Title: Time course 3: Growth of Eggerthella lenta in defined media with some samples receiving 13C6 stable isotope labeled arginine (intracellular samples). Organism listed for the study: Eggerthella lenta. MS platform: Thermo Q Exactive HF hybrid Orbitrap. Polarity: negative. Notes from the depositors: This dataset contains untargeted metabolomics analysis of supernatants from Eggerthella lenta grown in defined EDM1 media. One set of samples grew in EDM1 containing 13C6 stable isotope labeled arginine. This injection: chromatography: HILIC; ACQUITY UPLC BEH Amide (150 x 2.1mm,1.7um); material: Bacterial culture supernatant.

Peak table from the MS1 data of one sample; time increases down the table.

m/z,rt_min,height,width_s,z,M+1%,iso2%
112.963,8.93,1.9e4,72,-,-,-
144.891,8.93,1.9e4,62,-,-,-
128.009,8.93,1.3e4,39,-,-,-
102.938,8.93,1.0e4,36,-,-,-
421.884,8.93,7.7e3,20,-,-,-
146.934,8.94,2.6e4,7,-,-,-
172.830,8.94,2.2e4,41,-,-,-
327.907,8.94,8.0e3,10,-,-,-
303.914,8.94,7.0e3,8,-,-,-
306.919,8.97,9.9e3,31,-,-,-
190.934,8.97,8.2e3,20,-,-,-
185.916,8.97,7.7e3,50,-,-,-
102.957,8.98,5.6e4,112,-,-,-
168.836,8.98,2.8e4,47,-,-,-
316.875,8.98,1.8e4,65,-,-,-
112.965,8.98,1.4e4,10,-,-,-
202.907,8.98,1.2e4,49,-,-,-
112.023,8.98,1.0e4,66,-,-,-
170.046,8.98,8.3e3,11,-,-,-
108.046,8.98,7.9e3,21,-,-,-
135.902,8.98,7.5e3,20,-,-,-
90.987,8.99,2.8e4,4,-,-,-
103.977,8.99,8.1e3,31,-,-,-
384.862,9.01,1.5e4,35,-,-,-
100.935,9.01,1.5e4,9,-,-,-
134.897,9.01,7.6e3,13,-,-,-
189.088,9.01,6.9e3,18,-,-,-
212.131,9.02,1.6e4,43,-,-,-
306.077,9.02,1.2e4,5,-,-,-
242.176,9.02,8.2e3,11,-,-,-
435.894,9.02,7.5e3,7,-,-,-
186.888,9.02,6.9e3,5,-,-,-
234.851,9.03,6.9e3,12,-,-,-
164.836,9.06,1.0e4,58,-,-,-
108.936,9.06,7.1e3,15,-,-,-
201.958,9.06,6.9e3,12,-,-,-
146.932,9.07,2.7e4,39,-,-,-
238.913,9.07,7.9e3,12,-,-,-
91.021,9.08,2.5e4,7,-,-,-
147.000,9.08,1.6e4,7,-,-,-
